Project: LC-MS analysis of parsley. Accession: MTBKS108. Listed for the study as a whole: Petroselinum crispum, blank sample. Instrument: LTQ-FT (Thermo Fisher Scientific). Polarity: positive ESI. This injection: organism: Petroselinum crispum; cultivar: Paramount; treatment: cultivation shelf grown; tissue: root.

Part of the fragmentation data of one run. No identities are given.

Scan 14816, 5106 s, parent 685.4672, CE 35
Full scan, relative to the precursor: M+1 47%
| m/z | rel. int. |
|---|---|
| 343.1122 | 999 |
| 668.6115 | 840 |
| 431.1537 | 815 |
| 515.3910 | 546 |
| 667.9489 | 408 |
| 654.6987 | 369 |
| 570.2873 | 353 |
| 341.0549 | 348 |
| 430.0769 | 273 |
| 485.2519 | 272 |
| 359.2622 | 258 |
| 494.4103 | 255 |
| 476.3257 | 244 |
| 355.1675 | 243 |

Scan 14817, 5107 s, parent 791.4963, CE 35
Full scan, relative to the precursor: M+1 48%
| m/z | rel. int. |
|---|---|
| 773.5917 | 999 |
| 772.5289 | 523 |
| 774.4335 | 450 |
| 549.3811 | 342 |
| 619.7913 | 247 |
| 703.3237 | 217 |
| 661.4083 | 216 |
| 706.4705 | 214 |
| 297.7252 | 212 |
| 556.6396 | 199 |
| 517.6011 | 193 |
| 379.6719 | 180 |
| 514.4665 | 176 |
| 449.3073 | 170 |

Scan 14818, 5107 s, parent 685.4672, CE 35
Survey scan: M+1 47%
| m/z | rel. int. |
|---|---|
| 505.1655 | 999 |
| 343.3983 | 866 |
| 485.5946 | 735 |
| 494.5563 | 646 |
| 669.7455 | 604 |
| 643.5479 | 526 |
| 431.1287 | 489 |
| 342.0412 | 466 |
| 515.7789 | 450 |
| 656.7994 | 421 |
| 604.4989 | 357 |
| 514.9349 | 329 |
| 476.5007 | 328 |
| 600.7117 | 317 |

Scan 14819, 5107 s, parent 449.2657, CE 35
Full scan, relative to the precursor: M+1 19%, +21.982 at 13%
| m/z | rel. int. |
|---|---|
| 337.3013 | 999 |
| 431.2893 | 395 |
| 169.0747 | 76 |
| 383.7739 | 25 |
| 187.0367 | 23 |

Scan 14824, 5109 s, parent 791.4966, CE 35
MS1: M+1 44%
| m/z | rel. int. |
|---|---|
| 773.5515 | 999 |
| 731.1123 | 232 |
| 756.5703 | 174 |
| 772.6956 | 164 |
| 758.9572 | 145 |
| 591.5131 | 100 |
| 647.3680 | 96 |
| 659.8187 | 95 |
| 450.4937 | 93 |
| 379.3769 | 90 |
| 738.6500 | 83 |
| 565.3041 | 72 |
| 618.6636 | 70 |
| 759.5823 | 65 |

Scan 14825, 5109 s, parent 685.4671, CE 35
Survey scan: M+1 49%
| m/z | rel. int. |
|---|---|
| 669.5132 | 999 |
| 343.3807 | 723 |
| 525.3327 | 699 |
| 668.7809 | 639 |
| 494.4528 | 614 |
| 432.1530 | 522 |
| 557.5183 | 433 |
| 526.1732 | 410 |
| 505.3220 | 392 |
| 341.8999 | 370 |
| 431.1496 | 353 |
| 445.1544 | 349 |
| 429.8724 | 310 |
| 486.7336 | 300 |

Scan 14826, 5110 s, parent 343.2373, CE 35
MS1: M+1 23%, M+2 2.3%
| m/z | rel. int. |
|---|---|
| 285.2438 | 999 |
| 244.1654 | 386 |
| 327.3052 | 313 |
| 206.0612 | 225 |
| 243.1447 | 211 |
| 187.0915 | 199 |
| 245.1431 | 196 |
| 286.3349 | 177 |
| 205.0798 | 168 |
| 186.0894 | 153 |
| 284.2222 | 143 |
| 273.2634 | 140 |
| 246.1323 | 129 |
| 326.2972 | 109 |

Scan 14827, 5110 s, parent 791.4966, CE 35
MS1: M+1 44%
| m/z | rel. int. |
|---|---|
| 620.8952 | 999 |
| 774.5668 | 803 |
| 756.3195 | 554 |
| 747.4215 | 407 |
| 588.8414 | 357 |
| 237.1543 | 357 |
| 773.6220 | 355 |
| 612.6306 | 327 |
| 450.0056 | 325 |
| 760.3661 | 310 |
| 550.5650 | 305 |
| 729.4459 | 245 |
| 614.5012 | 237 |
| 474.4185 | 224 |

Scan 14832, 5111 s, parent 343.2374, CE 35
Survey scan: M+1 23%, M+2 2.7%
| m/z | rel. int. |
|---|---|
| 285.2405 | 999 |
| 244.0892 | 372 |
| 327.2904 | 298 |
| 243.0311 | 261 |
| 206.1841 | 215 |
| 187.0712 | 209 |
| 245.1466 | 176 |
| 284.2838 | 172 |
| 286.2324 | 170 |
| 205.0569 | 157 |
| 246.1717 | 151 |
| 186.0733 | 125 |
| 273.2057 | 123 |
| 326.2468 | 112 |

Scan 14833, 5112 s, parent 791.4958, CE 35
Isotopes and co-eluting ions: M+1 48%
| m/z | rel. int. |
|---|---|
| 774.6046 | 999 |
| 620.6036 | 915 |
| 589.6402 | 553 |
| 746.2086 | 491 |
| 773.7280 | 451 |
| 761.1762 | 396 |
| 611.8837 | 375 |
| 549.4799 | 336 |
| 565.7233 | 311 |
| 733.5059 | 242 |
| 449.9486 | 216 |
| 717.2447 | 212 |
| 571.6062 | 193 |
| 587.1347 | 191 |

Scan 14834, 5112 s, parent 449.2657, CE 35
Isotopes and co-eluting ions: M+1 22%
| m/z | rel. int. |
|---|---|
| 337.3038 | 999 |
| 431.2144 | 412 |
| 168.9418 | 89 |
| 430.4586 | 75 |
| 245.1514 | 68 |
| 272.3304 | 28 |
| 403.1585 | 28 |
| 354.3671 | 24 |
| 417.3321 | 22 |

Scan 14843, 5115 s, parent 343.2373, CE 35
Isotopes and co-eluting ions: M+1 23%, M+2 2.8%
| m/z | rel. int. |
|---|---|
| 285.2347 | 999 |
| 244.1523 | 389 |
| 327.2966 | 369 |
| 187.1578 | 240 |
| 243.1220 | 235 |
| 206.1098 | 222 |
| 205.1209 | 194 |
| 245.0957 | 189 |
| 186.0870 | 182 |
| 286.2294 | 177 |
| 246.1434 | 164 |
| 273.2089 | 140 |
| 299.2024 | 125 |
| 201.1052 | 121 |

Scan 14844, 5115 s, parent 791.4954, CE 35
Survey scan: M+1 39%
| m/z | rel. int. |
|---|---|
| 774.3189 | 999 |
| 620.7711 | 450 |
| 589.2281 | 354 |
| 549.1290 | 185 |
| 595.5956 | 149 |
| 732.4205 | 147 |
| 550.5156 | 147 |
| 432.2219 | 145 |
| 465.6810 | 132 |
| 662.8609 | 132 |
| 516.4296 | 124 |
| 611.7208 | 113 |
| 646.0671 | 109 |
| 614.4511 | 108 |

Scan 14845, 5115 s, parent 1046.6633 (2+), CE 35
| m/z | rel. int. |
|---|---|
| 1000.5989 | 999 |
| 342.3182 | 499 |
| 961.3904 | 415 |
| 927.8967 | 389 |
| 812.2424 | 384 |
| 1028.5333 | 382 |
| 1029.4080 | 320 |
| 411.1253 | 314 |
| 930.2880 | 307 |
| 676.8170 | 273 |
| 449.3356 | 260 |
| 553.6079 | 260 |
| 588.1990 | 259 |
| 1748.1403 | 237 |

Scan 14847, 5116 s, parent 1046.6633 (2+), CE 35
| m/z | rel. int. |
|---|---|
| 704.9864 | 999 |
| 499.3266 | 566 |
| 1029.1097 | 478 |
| 613.4055 | 420 |
| 1003.6768 | 372 |
| 1019.8955 | 362 |
| 888.5653 | 329 |
| 680.3661 | 300 |
| 916.0469 | 272 |
| 684.5477 | 248 |
| 905.0455 | 239 |
| 739.3336 | 237 |
| 861.4916 | 215 |
| 1011.5457 | 209 |

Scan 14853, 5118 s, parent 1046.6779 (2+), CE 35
| m/z | rel. int. |
|---|---|
| 1003.2480 | 999 |
| 927.5830 | 839 |
| 705.4138 | 731 |
| 1001.7959 | 702 |
| 1028.8673 | 437 |
| 990.9769 | 407 |
| 761.7133 | 382 |
| 619.3065 | 375 |
| 961.6162 | 300 |
| 605.4591 | 277 |
| 704.5728 | 256 |
| 1576.9559 | 250 |
| 988.5295 | 243 |
| 687.0685 | 228 |

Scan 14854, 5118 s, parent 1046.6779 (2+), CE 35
| m/z | rel. int. |
|---|---|
| 704.6865 | 999 |
| 1028.6306 | 895 |
| 998.6414 | 636 |
| 703.7960 | 628 |
| 1048.1912 | 502 |
| 557.4761 | 492 |
| 1002.7273 | 481 |
| 1003.6561 | 472 |
| 899.2394 | 396 |
| 680.9785 | 369 |
| 705.3008 | 349 |
| 961.5829 | 326 |
| 973.9756 | 294 |
| 987.2178 | 279 |

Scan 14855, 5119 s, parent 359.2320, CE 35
| m/z | rel. int. |
|---|---|
| 342.2614 | 999 |
| 341.2862 | 529 |
| 331.3389 | 368 |
| 300.3167 | 186 |
| 314.3513 | 184 |
| 340.3274 | 89 |
| 330.3694 | 76 |
| 193.1587 | 74 |
| 324.3608 | 57 |
| 275.9745 | 52 |
| 282.2466 | 43 |
| 312.3049 | 35 |
| 296.1518 | 33 |
| 259.2687 | 32 |

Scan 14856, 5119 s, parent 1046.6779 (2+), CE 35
| m/z | rel. int. |
|---|---|
| 704.7794 | 999 |
| 1028.6591 | 682 |
| 871.8579 | 589 |
| 988.8901 | 529 |
| 878.8231 | 483 |
| 703.3636 | 459 |
| 875.3224 | 407 |
| 1027.8903 | 364 |
| 996.7319 | 315 |
| 888.6001 | 315 |
| 772.1714 | 310 |
| 1009.2466 | 292 |
| 850.3351 | 288 |
| 748.9807 | 284 |

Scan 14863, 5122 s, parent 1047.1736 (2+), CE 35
| m/z | rel. int. |
|---|---|
| 782.2388 | 999 |
| 1010.6650 | 896 |
| 878.4341 | 830 |
| 542.3961 | 733 |
| 1001.6647 | 569 |
| 1028.8384 | 562 |
| 633.8099 | 521 |
| 1576.2905 | 521 |
| 1003.6219 | 481 |
| 1002.8174 | 471 |
| 972.5972 | 461 |
| 486.3205 | 427 |
| 1004.9000 | 427 |
| 623.4512 | 420 |

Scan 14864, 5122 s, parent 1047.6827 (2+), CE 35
| m/z | rel. int. |
|---|---|
| 1011.2407 | 999 |
| 1029.7039 | 854 |
| 918.4253 | 760 |
| 709.6902 | 644 |
| 469.1813 | 541 |
| 988.2025 | 501 |
| 712.8987 | 490 |
| 1750.6859 | 489 |
| 983.6650 | 466 |
| 486.9380 | 464 |
| 794.1572 | 434 |
| 1024.9073 | 431 |
| 658.8041 | 425 |
| 362.3261 | 382 |

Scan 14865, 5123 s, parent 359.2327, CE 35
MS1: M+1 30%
| m/z | rel. int. |
|---|---|
| 342.2266 | 999 |
| 341.3190 | 485 |
| 331.3307 | 416 |
| 314.3293 | 193 |
| 300.3018 | 170 |
| 193.0562 | 87 |
| 324.3297 | 80 |
| 282.3372 | 56 |
| 174.1177 | 38 |
| 259.2696 | 34 |
| 312.2834 | 32 |
| 299.2104 | 31 |
| 323.3606 | 31 |
| 216.2551 | 29 |

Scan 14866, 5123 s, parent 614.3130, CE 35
| m/z | rel. int. |
|---|---|
| 595.5585 | 999 |
| 596.6262 | 609 |
| 581.5620 | 218 |
| 583.0298 | 204 |
| 453.4160 | 198 |
| 436.3607 | 179 |
| 578.5894 | 157 |
| 413.3148 | 134 |
| 555.9111 | 133 |
| 398.2509 | 127 |
| 442.2563 | 124 |
| 570.4415 | 120 |
| 553.3635 | 107 |
| 424.5130 | 106 |

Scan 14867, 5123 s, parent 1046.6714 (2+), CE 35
| m/z | rel. int. |
|---|---|
| 1029.6761 | 999 |
| 1001.0205 | 715 |
| 990.2581 | 689 |
| 1018.3378 | 679 |
| 1028.6111 | 622 |
| 680.4864 | 616 |
| 450.1547 | 604 |
| 1002.5219 | 595 |
| 324.8361 | 558 |
| 409.8539 | 438 |
| 772.6548 | 414 |
| 424.0739 | 382 |
| 976.7649 | 359 |
| 992.8137 | 344 |

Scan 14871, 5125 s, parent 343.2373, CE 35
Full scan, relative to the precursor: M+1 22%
| m/z | rel. int. |
|---|---|
| 284.2299 | 999 |
| 243.1470 | 356 |
| 326.3558 | 331 |
| 205.0240 | 322 |
| 186.0200 | 251 |
| 245.1491 | 179 |
| 200.1628 | 156 |
| 233.2188 | 136 |
| 272.2539 | 133 |
| 193.1426 | 127 |
| 172.0676 | 121 |
| 325.2732 | 108 |
| 219.1521 | 95 |
| 244.1954 | 93 |

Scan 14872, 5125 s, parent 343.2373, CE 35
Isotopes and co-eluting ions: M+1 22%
| m/z | rel. int. |
|---|---|
| 284.2030 | 999 |
| 285.2458 | 385 |
| 243.1139 | 380 |
| 205.0494 | 332 |
| 186.0627 | 293 |
| 326.3061 | 288 |
| 245.1564 | 200 |
| 244.1394 | 194 |
| 272.1704 | 147 |
| 172.0719 | 128 |
| 200.1066 | 126 |
| 193.1260 | 123 |
| 327.3190 | 118 |
| 228.1335 | 114 |

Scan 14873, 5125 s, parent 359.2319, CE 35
| m/z | rel. int. |
|---|---|
| 342.3161 | 999 |
| 341.2960 | 670 |
| 331.3056 | 329 |
| 300.2118 | 137 |
| 193.1559 | 128 |
| 314.2750 | 121 |
| 340.3258 | 80 |
| 324.2531 | 62 |
| 330.2599 | 55 |
| 282.2860 | 42 |
| 276.3072 | 28 |
| 259.1928 | 26 |
| 296.3366 | 26 |
| 174.1387 | 25 |

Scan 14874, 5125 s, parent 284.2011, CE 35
| m/z | rel. int. |
|---|---|
| 186.1284 | 999 |
| 242.2253 | 642 |
| 200.0904 | 517 |
| 148.0428 | 480 |
| 172.0446 | 357 |
| 256.2459 | 293 |
| 214.1154 | 270 |
| 160.0767 | 212 |
| 266.2027 | 188 |
| 255.2094 | 170 |
| 267.1803 | 168 |
| 228.2041 | 156 |
| 188.1697 | 154 |
| 185.1905 | 151 |

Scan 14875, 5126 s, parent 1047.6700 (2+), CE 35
| m/z | rel. int. |
|---|---|
| 1029.7937 | 999 |
| 704.7905 | 708 |
| 1003.7007 | 396 |
| 489.5835 | 255 |
| 827.5190 | 224 |
| 1032.1143 | 204 |
| 465.3030 | 200 |
| 990.9867 | 195 |
| 887.7238 | 173 |
| 728.6897 | 170 |
| 639.6223 | 166 |
| 967.5500 | 154 |
| 972.2441 | 153 |
| 892.4457 | 150 |

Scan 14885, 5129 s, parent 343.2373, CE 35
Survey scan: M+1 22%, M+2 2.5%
| m/z | rel. int. |
|---|---|
| 284.2690 | 999 |
| 243.1212 | 365 |
| 205.1434 | 322 |
| 186.0027 | 274 |
| 326.3703 | 258 |
| 245.1841 | 149 |
| 193.0852 | 136 |
| 200.1483 | 131 |
| 172.0540 | 123 |
| 325.2546 | 118 |
| 233.0900 | 112 |
| 272.3030 | 112 |
| 308.2960 | 98 |
| 244.1544 | 93 |

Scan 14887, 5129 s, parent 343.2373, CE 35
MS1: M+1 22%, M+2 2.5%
| m/z | rel. int. |
|---|---|
| 284.2332 | 999 |
| 243.2124 | 413 |
| 285.3272 | 400 |
| 205.0631 | 343 |
| 186.1095 | 297 |
| 326.3237 | 270 |
| 245.1696 | 219 |
| 244.1392 | 204 |
| 200.1126 | 152 |
| 192.9895 | 151 |
| 272.2399 | 140 |
| 172.0744 | 116 |
| 187.1530 | 100 |
| 298.3097 | 93 |

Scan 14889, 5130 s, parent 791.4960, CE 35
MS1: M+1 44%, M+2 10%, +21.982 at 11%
| m/z | rel. int. |
|---|---|
| 549.5836 | 999 |
| 773.4122 | 850 |
| 548.5120 | 500 |
| 620.1552 | 463 |
| 745.6160 | 409 |
| 713.8581 | 390 |
| 633.6730 | 344 |
| 403.6649 | 332 |
| 419.4852 | 275 |
| 759.4919 | 261 |
| 733.7003 | 247 |
| 727.0596 | 211 |
| 610.9887 | 194 |
| 485.6609 | 190 |

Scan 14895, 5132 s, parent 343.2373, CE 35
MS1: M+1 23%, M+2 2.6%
| m/z | rel. int. |
|---|---|
| 284.2682 | 999 |
| 243.1198 | 396 |
| 205.1082 | 313 |
| 186.0607 | 296 |
| 326.3017 | 210 |
| 245.1233 | 146 |
| 272.2270 | 135 |
| 200.1713 | 134 |
| 193.1252 | 123 |
| 172.0959 | 116 |
| 325.4017 | 116 |
| 233.2155 | 116 |
| 244.1373 | 108 |
| 219.1870 | 96 |

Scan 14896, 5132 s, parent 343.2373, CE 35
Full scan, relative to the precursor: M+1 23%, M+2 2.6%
| m/z | rel. int. |
|---|---|
| 284.2254 | 999 |
| 243.1540 | 432 |
| 205.0381 | 351 |
| 285.2844 | 304 |
| 186.1466 | 300 |
| 326.3149 | 283 |
| 245.1935 | 182 |
| 244.2305 | 170 |
| 193.1290 | 151 |
| 200.0926 | 147 |
| 172.0712 | 125 |
| 272.2264 | 108 |
| 219.1121 | 102 |
| 228.1745 | 94 |

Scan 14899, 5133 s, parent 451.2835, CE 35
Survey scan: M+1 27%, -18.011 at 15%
| m/z | rel. int. |
|---|---|
| 395.3145 | 999 |
| 433.3655 | 572 |
| 381.3247 | 421 |
| 380.3311 | 189 |
| 423.4655 | 176 |
| 420.3440 | 137 |
| 300.2434 | 114 |
| 366.3151 | 102 |
| 283.1521 | 99 |
| 309.2366 | 92 |
| 353.2894 | 89 |
| 419.3732 | 85 |
| 339.3304 | 85 |
| 379.2525 | 84 |

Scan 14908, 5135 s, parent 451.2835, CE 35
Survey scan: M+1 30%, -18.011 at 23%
| m/z | rel. int. |
|---|---|
| 395.3460 | 999 |
| 433.3442 | 639 |
| 381.4066 | 512 |
| 380.3189 | 207 |
| 420.3490 | 151 |
| 423.4597 | 146 |
| 353.1912 | 137 |
| 300.2308 | 104 |
| 366.3406 | 102 |
| 419.3948 | 93 |
| 283.3019 | 90 |
| 379.2536 | 89 |
| 309.1913 | 87 |
| 407.4053 | 86 |

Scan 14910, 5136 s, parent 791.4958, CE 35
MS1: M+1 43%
| m/z | rel. int. |
|---|---|
| 772.9595 | 999 |
| 548.4797 | 763 |
| 549.4283 | 749 |
| 773.9212 | 555 |
| 731.6213 | 521 |
| 759.1356 | 500 |
| 734.5881 | 395 |
| 661.1724 | 391 |
| 520.7457 | 359 |
| 755.5652 | 339 |
| 471.4659 | 314 |
| 405.3333 | 295 |
| 697.1065 | 291 |
| 396.9485 | 291 |

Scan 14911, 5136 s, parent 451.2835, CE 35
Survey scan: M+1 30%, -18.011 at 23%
| m/z | rel. int. |
|---|---|
| 395.2688 | 999 |
| 381.3495 | 679 |
| 433.3613 | 667 |
| 396.3266 | 398 |
| 434.3558 | 267 |
| 423.4158 | 223 |
| 420.3447 | 219 |
| 382.3388 | 195 |
| 380.3411 | 180 |
| 402.4206 | 135 |
| 353.3346 | 130 |
| 309.2180 | 125 |
| 325.2618 | 117 |
| 283.2348 | 116 |

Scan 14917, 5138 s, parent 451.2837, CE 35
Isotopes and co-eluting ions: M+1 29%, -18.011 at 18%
| m/z | rel. int. |
|---|---|
| 395.4446 | 999 |
| 433.3519 | 641 |
| 381.3287 | 528 |
| 380.3188 | 204 |
| 423.3507 | 186 |
| 420.3963 | 122 |
| 283.1595 | 106 |
| 402.3882 | 103 |
| 407.3332 | 98 |
| 353.3496 | 96 |
| 379.3107 | 91 |
| 366.2901 | 87 |
| 419.4326 | 84 |
| 309.3516 | 82 |

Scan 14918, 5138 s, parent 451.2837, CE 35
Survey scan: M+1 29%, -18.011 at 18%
| m/z | rel. int. |
|---|---|
| 395.2906 | 999 |
| 433.3388 | 662 |
| 381.3223 | 610 |
| 396.3363 | 297 |
| 434.3580 | 223 |
| 420.3928 | 186 |
| 423.3358 | 183 |
| 380.3138 | 167 |
| 382.3411 | 149 |
| 283.1310 | 113 |
| 402.3238 | 112 |
| 353.2864 | 111 |
| 309.2361 | 110 |
| 419.4165 | 109 |

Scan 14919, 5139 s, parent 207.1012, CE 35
| m/z | rel. int. |
|---|---|
| 176.0618 | 999 |
| 192.0735 | 166 |
| 177.1220 | 151 |
| 174.9864 | 148 |
| 179.1327 | 85 |
| 151.0088 | 59 |
| 146.9745 | 25 |

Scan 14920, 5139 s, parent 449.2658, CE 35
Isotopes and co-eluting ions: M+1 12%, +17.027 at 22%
| m/z | rel. int. |
|---|---|
| 337.3741 | 999 |
| 431.2876 | 445 |
| 430.4666 | 95 |
| 168.9872 | 90 |
| 245.2491 | 75 |
| 343.3871 | 74 |
| 389.2416 | 54 |
| 391.4156 | 51 |
| 417.4698 | 47 |
| 413.2654 | 45 |
| 420.5120 | 44 |
| 263.2801 | 44 |
| 418.3562 | 41 |
| 351.1549 | 40 |

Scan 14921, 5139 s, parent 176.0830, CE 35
| m/z | rel. int. |
|---|---|
| 160.9684 | 999 |
| 145.0498 | 23 |

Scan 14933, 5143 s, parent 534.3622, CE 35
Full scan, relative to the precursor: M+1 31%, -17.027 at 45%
| m/z | rel. int. |
|---|---|
| 434.3728 | 999 |
| 433.3556 | 813 |
| 499.2810 | 618 |
| 516.4365 | 468 |
| 355.1525 | 343 |
| 515.5263 | 262 |
| 517.2062 | 227 |
| 337.3796 | 190 |
| 463.6886 | 142 |
| 436.4621 | 130 |
| 503.3746 | 116 |
| 451.4916 | 99 |
| 407.2721 | 88 |
| 393.3823 | 85 |

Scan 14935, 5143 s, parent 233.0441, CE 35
| m/z | rel. int. |
|---|---|
| 172.9792 | 999 |
| 218.0515 | 839 |
| 205.0462 | 163 |
| 189.0658 | 51 |

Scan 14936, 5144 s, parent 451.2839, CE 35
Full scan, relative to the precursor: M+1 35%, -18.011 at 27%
| m/z | rel. int. |
|---|---|
| 395.2857 | 999 |
| 433.3521 | 647 |
| 381.3161 | 601 |
| 396.3329 | 302 |
| 434.3386 | 253 |
| 420.3703 | 177 |
| 380.3358 | 176 |
| 423.4456 | 172 |
| 382.3193 | 155 |
| 402.3568 | 130 |
| 283.2111 | 126 |
| 419.3620 | 121 |
| 379.3940 | 118 |
| 353.2607 | 111 |

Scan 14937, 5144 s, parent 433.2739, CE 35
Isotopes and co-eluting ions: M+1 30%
| m/z | rel. int. |
|---|---|
| 402.3350 | 999 |
| 335.2337 | 471 |
| 418.4084 | 251 |
| 307.0534 | 218 |
| 321.2528 | 172 |
| 304.1962 | 169 |
| 392.4052 | 152 |
| 405.3554 | 118 |
| 349.3721 | 111 |
| 293.2584 | 109 |
| 303.2017 | 102 |
| 295.2483 | 89 |
| 391.3912 | 82 |
| 415.4021 | 78 |

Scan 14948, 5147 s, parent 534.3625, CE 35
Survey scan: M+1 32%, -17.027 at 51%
| m/z | rel. int. |
|---|---|
| 434.3831 | 999 |
| 433.3499 | 884 |
| 499.4741 | 586 |
| 516.4050 | 333 |
| 355.2526 | 311 |
| 515.4586 | 110 |
| 517.1783 | 105 |
| 343.3095 | 76 |
| 337.3776 | 74 |
| 392.3414 | 69 |
| 503.5495 | 68 |
| 464.0049 | 66 |
| 452.5428 | 60 |
| 402.3210 | 50 |

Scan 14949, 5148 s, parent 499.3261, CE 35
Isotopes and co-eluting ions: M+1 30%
| m/z | rel. int. |
|---|---|
| 337.3081 | 999 |
| 481.3314 | 417 |
| 445.4648 | 369 |
| 463.4274 | 302 |
| 371.3322 | 219 |
| 353.3021 | 153 |
| 245.1497 | 134 |
| 263.2698 | 134 |
| 389.3981 | 96 |
| 335.3816 | 86 |
| 305.3723 | 80 |
| 427.3703 | 73 |
| 407.2835 | 73 |
| 343.3173 | 71 |

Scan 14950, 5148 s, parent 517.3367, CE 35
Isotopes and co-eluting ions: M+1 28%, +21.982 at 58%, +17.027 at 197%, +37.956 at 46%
| m/z | rel. int. |
|---|---|
| 499.1895 | 999 |
| 405.3528 | 172 |
| 471.0543 | 146 |
| 481.3015 | 125 |
| 500.0655 | 124 |
| 253.1299 | 123 |
| 417.4021 | 111 |
| 482.4286 | 100 |
| 323.2211 | 98 |
| 325.1314 | 97 |
| 345.2247 | 94 |
| 489.4587 | 90 |
| 365.2823 | 90 |
| 457.1986 | 87 |

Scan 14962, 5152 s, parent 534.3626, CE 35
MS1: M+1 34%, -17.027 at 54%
| m/z | rel. int. |
|---|---|
| 433.3895 | 999 |
| 434.3342 | 913 |
| 499.3668 | 583 |
| 516.5098 | 346 |
| 355.2593 | 330 |
| 515.5013 | 134 |
| 337.3831 | 113 |
| 473.2749 | 92 |
| 245.1760 | 74 |
| 343.2424 | 72 |
| 344.2299 | 67 |
| 403.3212 | 62 |
| 281.2029 | 61 |
| 503.4068 | 61 |

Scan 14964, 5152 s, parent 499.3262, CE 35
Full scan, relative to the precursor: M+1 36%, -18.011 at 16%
| m/z | rel. int. |
|---|---|
| 337.3548 | 999 |
| 481.3261 | 471 |
| 445.4559 | 324 |
| 463.3630 | 322 |
| 371.4123 | 181 |
| 353.3329 | 147 |
| 263.3040 | 140 |
| 315.1808 | 116 |
| 245.2595 | 113 |
| 427.3647 | 87 |
| 407.4234 | 80 |
| 389.3379 | 75 |
| 305.3534 | 73 |
| 335.2222 | 67 |

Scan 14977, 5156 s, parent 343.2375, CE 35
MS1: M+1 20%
| m/z | rel. int. |
|---|---|
| 284.2281 | 999 |
| 186.1122 | 370 |
| 243.1279 | 356 |
| 205.0614 | 307 |
| 326.2548 | 293 |
| 245.1941 | 265 |
| 325.2974 | 205 |
| 272.2467 | 159 |
| 200.2172 | 153 |
| 244.1735 | 135 |
| 172.0077 | 132 |
| 298.3459 | 126 |
| 233.1127 | 111 |
| 228.1874 | 103 |

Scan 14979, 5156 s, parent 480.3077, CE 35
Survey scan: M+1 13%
| m/z | rel. int. |
|---|---|
| 462.2066 | 999 |
| 339.3598 | 762 |
| 419.3083 | 70 |
| 463.3464 | 21 |

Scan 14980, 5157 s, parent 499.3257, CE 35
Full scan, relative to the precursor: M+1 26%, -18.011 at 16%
| m/z | rel. int. |
|---|---|
| 337.3967 | 999 |
| 481.3187 | 554 |
| 445.3896 | 356 |
| 463.3485 | 247 |
| 371.2631 | 230 |
| 263.3273 | 140 |
| 245.2067 | 136 |
| 464.9407 | 136 |
| 353.3587 | 129 |
| 389.4294 | 88 |
| 349.0782 | 86 |
| 317.3838 | 79 |
| 407.1594 | 77 |
| 427.4158 | 67 |

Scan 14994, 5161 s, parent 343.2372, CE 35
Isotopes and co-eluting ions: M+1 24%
| m/z | rel. int. |
|---|---|
| 284.2333 | 999 |
| 243.1320 | 348 |
| 325.3100 | 309 |
| 326.2355 | 285 |
| 245.1949 | 270 |
| 205.1357 | 254 |
| 186.1063 | 251 |
| 200.1272 | 128 |
| 172.0367 | 119 |
| 244.2023 | 112 |
| 272.1974 | 107 |
| 219.0615 | 106 |
| 193.0655 | 96 |
| 230.2269 | 95 |

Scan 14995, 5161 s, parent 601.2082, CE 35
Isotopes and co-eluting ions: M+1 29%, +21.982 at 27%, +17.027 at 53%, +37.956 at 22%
| m/z | rel. int. |
|---|---|
| 407.1579 | 999 |
| 439.0835 | 684 |
| 450.2979 | 379 |
| 555.3084 | 348 |
| 451.2213 | 316 |
| 583.4860 | 306 |
| 582.4922 | 295 |
| 301.1548 | 234 |
| 556.7348 | 163 |
| 481.3474 | 150 |
| 567.0408 | 147 |
| 591.6888 | 135 |
| 532.3336 | 134 |
| 233.0565 | 105 |

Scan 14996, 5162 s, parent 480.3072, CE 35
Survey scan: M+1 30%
| m/z | rel. int. |
|---|---|
| 462.2431 | 999 |
| 339.3541 | 746 |
| 419.3053 | 58 |

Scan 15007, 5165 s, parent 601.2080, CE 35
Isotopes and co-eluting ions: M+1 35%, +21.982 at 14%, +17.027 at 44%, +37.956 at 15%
| m/z | rel. int. |
|---|---|
| 407.0553 | 999 |
| 439.1639 | 780 |
| 583.5114 | 382 |
| 582.0903 | 306 |
| 555.3631 | 264 |
| 233.1951 | 225 |
| 450.2833 | 213 |
| 451.1548 | 179 |
| 301.1731 | 139 |
| 481.3102 | 126 |
| 541.3798 | 125 |
| 557.2779 | 125 |
| 471.0706 | 124 |
| 554.5798 | 116 |

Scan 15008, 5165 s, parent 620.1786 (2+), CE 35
| m/z | rel. int. |
|---|---|
| 470.0367 | 999 |
| 436.0300 | 499 |
| 368.1060 | 384 |
| 402.0301 | 352 |
| 585.8522 | 95 |
